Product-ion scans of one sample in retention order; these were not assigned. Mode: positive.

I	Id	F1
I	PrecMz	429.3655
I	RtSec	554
 Peak m/z INTENSITY
   83.006      10.9
   94.882      10.8
  107.083      10.8
  109.083      10.8
  109.099      17.1
  119.083      16.3
  123.117      17.3
  137.133      10.9
  145.057      51.2
  149.093     100.0
  150.098      27.0
  161.132      14.6
  163.109      15.5
  167.963      11.5
  175.108      23.9
  176.112      15.0
  189.124      46.8
  203.142      20.4
  213.176      12.0
  229.163      10.9
  237.188      15.9
  251.229      12.8
  271.215      15.5
  280.259      22.9
  312.071      11.7
  357.281      12.5
  371.196      12.5
  427.276      30.8

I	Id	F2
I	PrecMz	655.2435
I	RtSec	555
 Peak m/z INTENSITY
   82.007      10.0
  121.097       9.7
  126.087      13.7
  144.071      11.2
  145.104      10.1
  161.132      10.2
  196.009      13.8
  214.026      13.8
  239.997      44.4
  241.004      11.3
  257.151      10.1
  283.088     100.0
  284.087      21.6
  295.064      11.8
  309.225      10.8
  325.191      11.8
  327.178      12.5
  343.220      29.6
  346.214      10.0
  349.231      10.9
  359.213      26.1
  377.268      10.7
  454.225      13.7
  484.106      66.6
  485.109      34.6
  584.194      11.1
  653.389      11.5
  655.244      54.8

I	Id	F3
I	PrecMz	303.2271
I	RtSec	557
 Peak m/z INTENSITY
   93.067      20.6
   95.084      17.6
  105.068      54.3
  107.083      16.2
  108.087      16.6
  109.100      22.7
  117.071      18.9
  119.084      63.5
  121.100      31.9
  123.115      17.2
  131.083      30.3
  132.091      25.8
  133.099     100.0
  135.114      34.1
  137.031      15.7
  142.074      18.9
  149.092      16.4
  157.098      16.4
  159.113      46.3
  161.126      68.9
  173.131      29.8
  175.110      21.4
  187.145      32.8
  189.160      34.1
  190.172      16.4
  216.099      19.2
  228.168      18.7
  229.191      20.9

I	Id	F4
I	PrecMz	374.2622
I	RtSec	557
 Peak m/z INTENSITY
   86.033       8.5
  107.081       8.5
  109.099       8.8
  112.863       8.6
  123.042     100.0
  123.115      12.1
  124.044      13.2
  126.033       8.4
  131.081      13.1
  133.097      12.7
  137.055      13.5
  141.029      14.0
  145.062      10.2
  149.056      26.0
  159.082      13.2
  161.129      13.1
  163.072      10.4
  175.088       9.9
  203.105       8.3
  211.146      10.2
  223.113      10.1
  229.126       9.1
  252.117      19.5
  301.171      12.0
  311.183      11.0
  329.074       9.5
  358.267      12.6
  374.265      68.5

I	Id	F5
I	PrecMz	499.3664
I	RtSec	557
 Peak m/z INTENSITY
  131.077       6.6
  133.102       7.9
  149.095       9.8
  161.125       7.1
  171.079       8.1
  191.071       6.1
  198.007       7.7
  201.156       6.4
  215.177       6.2
  218.157       6.4
  263.200      10.2
  267.194       6.0
  274.212       5.9
  279.166       8.0
  287.141       6.1
  321.235       6.0
  333.233       9.8
  337.257       6.0
  343.212       5.9
  345.179       6.7
  347.239       6.9
  357.226       6.8
  385.285       7.2
  415.307      13.0
  469.357      18.3
  479.345       8.4
  497.318      16.3
  499.368     100.0

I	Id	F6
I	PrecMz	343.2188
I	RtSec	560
 Peak m/z INTENSITY
   95.087       5.5
   98.068       4.8
  105.034      10.3
  109.101       7.1
  121.101       4.7
  129.023       5.0
  131.048       8.1
  140.100       5.0
  145.070       5.6
  185.973       4.7
  191.151       5.4
  197.133       5.0
  205.084       4.7
  214.830       5.7
  216.103       6.6
  222.105       5.0
  226.083       4.9
  229.121       5.0
  235.086       4.7
  237.114       4.8
  239.090       5.8
  249.014       5.2
  253.133       4.9
  282.136       5.3
  283.242       4.8
  304.183       6.0
  323.231       4.8
  343.220     100.0

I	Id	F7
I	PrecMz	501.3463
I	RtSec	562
 Peak m/z INTENSITY
  117.072       8.3
  120.054       8.6
  125.056       8.3
  135.113       7.6
  147.979       8.1
  159.120       7.9
  182.074       7.4
  199.160       7.5
  248.121       8.1
  257.089       8.8
  292.067       8.3
  327.195       7.8
  333.198       8.7
  337.269      18.4
  368.272       8.8
  415.166       9.2
  415.295       8.5
  415.325      10.2
  429.289      10.3
  469.369      12.9
  483.345       9.8
  485.316      16.2
  498.239       8.5
  498.272       9.3
  498.319      10.7
  498.358      19.8
  499.368      79.8
  501.351     100.0

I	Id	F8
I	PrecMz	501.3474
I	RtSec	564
 Peak m/z INTENSITY
  109.102       5.9
  121.098       5.5
  135.116       4.8
  147.114       4.7
  159.085       4.9
  171.048       5.9
  171.136       5.2
  178.049       7.3
  184.005       4.7
  196.207       5.5
  202.012      11.0
  221.155       6.8
  224.165       4.7
  240.167       6.5
  254.172       5.6
  264.267       6.3
  313.164       5.0
  332.182       5.5
  337.268      13.1
  361.129       6.0
  369.269       4.8
  391.127       4.9
  456.681       6.8
  463.225       4.9
  483.286       6.2
  498.357       5.9
  499.364      36.2
  501.345     100.0

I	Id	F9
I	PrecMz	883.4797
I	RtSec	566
 Peak m/z INTENSITY
  120.078       7.3
  136.074       5.1
  148.096       5.8
  167.135       4.2
  180.098      31.6
  181.105       6.4
  194.114       6.5
  223.178       4.2
  273.121       5.5
  287.133      14.6
  299.135     100.0
  299.177       6.2
  299.200       4.8
  300.142      20.0
  305.181      15.2
  306.183       5.1
  317.205       4.2
  366.997       4.2
  446.342       5.1
  464.216       4.5
  513.330       4.4
  524.295       4.8
  582.341       4.3
  591.311      76.1
  592.312      40.6
  593.322      11.2
  594.306       5.6
  774.374       4.5

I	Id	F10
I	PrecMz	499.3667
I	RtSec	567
 Peak m/z INTENSITY
   98.972       6.5
  109.100       6.6
  125.071       6.6
  157.089       7.4
  165.089       7.0
  165.129       6.6
  187.119       7.0
  193.090      11.6
  209.111       8.4
  218.086       6.6
  221.144       6.7
  266.185       6.7
  323.166       6.7
  328.070       6.6
  337.269      10.0
  415.319       6.6
  417.299       7.7
  441.317       8.1
  453.086       7.2
  457.319       7.6
  468.333       8.8
  469.362       9.1
  471.752       6.8
  479.356       6.9
  481.331       6.6
  481.377       6.8
  497.350      17.1
  499.367     100.0

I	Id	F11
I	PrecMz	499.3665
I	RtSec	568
 Peak m/z INTENSITY
  126.089       6.3
  163.146       7.9
  177.048       6.3
  180.101       5.9
  183.124       7.3
  199.150       6.4
  201.134       5.9
  202.016       6.5
  232.173       6.0
  309.248       6.3
  329.254      11.7
  338.276       6.1
  365.080       5.7
  365.133       5.8
  370.298       5.7
  415.305       9.6
  416.306       6.3
  429.295      10.0
  455.315       8.9
  460.321       6.2
  469.363      15.8
  470.365      10.4
  483.315       6.0
  484.290       6.0
  489.087       5.9
  497.337      38.1
  497.472       6.3
  499.367     100.0

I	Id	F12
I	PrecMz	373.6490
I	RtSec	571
 Peak m/z INTENSITY
   97.063      15.9
  108.043      11.6
  109.063      25.7
  123.043      31.7
  140.013      12.6
  141.022      29.2
  142.029      18.4
  159.112      11.7
  161.127       8.2
  177.124       9.0
  183.031      17.9
  184.037      11.7
  199.139       7.7
  215.106       8.1
  222.112      41.1
  223.117      19.1
  229.119      11.7
  231.118      20.5
  241.120      19.7
  242.128      14.1
  243.116      18.5
  250.128      11.5
  252.120     100.0
  253.129       9.4
  259.132       9.5
  264.120       7.6
  282.129      30.3
  337.237       8.8

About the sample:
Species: Homo sapiens
MS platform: maXis
Study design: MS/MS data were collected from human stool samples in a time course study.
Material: stool
Method: maXis instrument, MS/MS
Study: Human Stool Study from Human Stool
MassIVE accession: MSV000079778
